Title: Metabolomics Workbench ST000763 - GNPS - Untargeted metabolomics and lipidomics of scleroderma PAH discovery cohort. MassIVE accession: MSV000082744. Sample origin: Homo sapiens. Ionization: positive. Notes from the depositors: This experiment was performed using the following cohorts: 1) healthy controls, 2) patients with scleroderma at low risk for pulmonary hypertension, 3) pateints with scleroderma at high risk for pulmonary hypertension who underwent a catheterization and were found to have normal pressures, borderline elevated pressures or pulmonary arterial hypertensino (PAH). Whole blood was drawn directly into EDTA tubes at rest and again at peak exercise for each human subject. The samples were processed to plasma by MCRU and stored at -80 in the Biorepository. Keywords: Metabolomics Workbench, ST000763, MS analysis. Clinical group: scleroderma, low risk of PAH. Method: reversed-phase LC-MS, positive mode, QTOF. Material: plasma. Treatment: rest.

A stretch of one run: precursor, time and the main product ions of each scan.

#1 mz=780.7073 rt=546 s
mz_values: [88.1134, 521.4562, 549.4871, 577.5148, 679.5637, 745.6206, 780.7026]
intensity_values: [52, 12, 23, 2, 3, 4, 100]

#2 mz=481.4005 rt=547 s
mz_values: [88.1126, 89.1146, 91.1216, 102.1317, 481.4030]
intensity_values: [44, 22, 2, 5, 100]

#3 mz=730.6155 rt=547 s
mz_values: [184.0703, 367.3341, 369.3489, 695.5777, 730.6143]
intensity_values: [4, 5, 100, 21, 43]

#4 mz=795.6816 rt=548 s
mz_values: [102.1286, 103.0877, 103.1323, 184.0731, 365.2675, 367.2831, 452.3764, 713.5635, 733.5597]
intensity_values: [100, 6, 15, 6, 7, 7, 6, 8, 7]

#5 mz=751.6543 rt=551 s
mz_values: [59.0629, 88.1130, 89.1141, 365.1545, 383.1586, 478.3559, 505.4045, 524.4676, 551.5012, 552.4976, 552.5148, 710.4188, 741.5955, 749.2455, 751.6533]
intensity_values: [13, 3, 1, 1, 1, 1, 1, 1, 2, 2, 1, 1, 5, 1, 100]

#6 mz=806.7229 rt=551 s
mz_values: [88.1139, 519.4430, 547.4710, 575.5022, 603.5364, 702.5992, 789.6647, 806.7168]
intensity_values: [55, 4, 15, 57, 3, 4, 2, 100]

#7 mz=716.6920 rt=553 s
mz_values: [59.0631, 575.4974, 716.6888]
intensity_values: [23, 1, 100]

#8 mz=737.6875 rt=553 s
mz_values: [263.2375, 437.3625, 438.3661, 439.3782, 440.3821, 463.3782, 464.3820, 465.3947, 466.3977, 468.4105, 491.4086, 492.4129, 519.4409, 520.4446, 522.4595, 547.4710, 548.4747, 550.4915, 575.5032, 576.5064, 604.5369, 720.6211]
intensity_values: [5, 10, 14, 63, 89, 44, 82, 6, 10, 4, 9, 19, 26, 71, 8, 5, 16, 11, 26, 100, 6, 6]

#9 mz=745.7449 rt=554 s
mz_values: [88.0780, 88.1134, 687.5614, 745.7404]
intensity_values: [3, 59, 4, 100]

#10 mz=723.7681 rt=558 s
mz_values: [59.0629, 88.1132, 423.3780, 424.3847, 450.3669, 578.5240, 608.5701, 618.6664, 636.6672, 660.6624, 663.4622, 663.5771, 688.6324, 706.7395, 723.7701]
intensity_values: [3, 34, 2, 2, 2, 2, 4, 3, 14, 3, 2, 3, 8, 1, 100]

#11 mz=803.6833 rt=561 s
mz_values: [59.0629, 413.2660, 578.5185, 718.6019, 743.4562, 743.6171, 785.5940, 785.7462, 786.6344, 803.6852]
intensity_values: [8, 17, 1, 2, 1, 1, 1, 3, 2, 100]

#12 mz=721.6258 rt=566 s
mz_values: [59.0631, 184.0754, 439.3789, 441.3752, 451.2153, 465.3869, 467.4101, 493.4236, 495.4317, 496.4301, 496.4427, 521.4566, 549.4985, 580.5363, 606.5798, 719.3453, 721.6199]
intensity_values: [3, 1, 8, 1, 1, 2, 5, 4, 2, 1, 1, 18, 1, 5, 1, 1, 100]
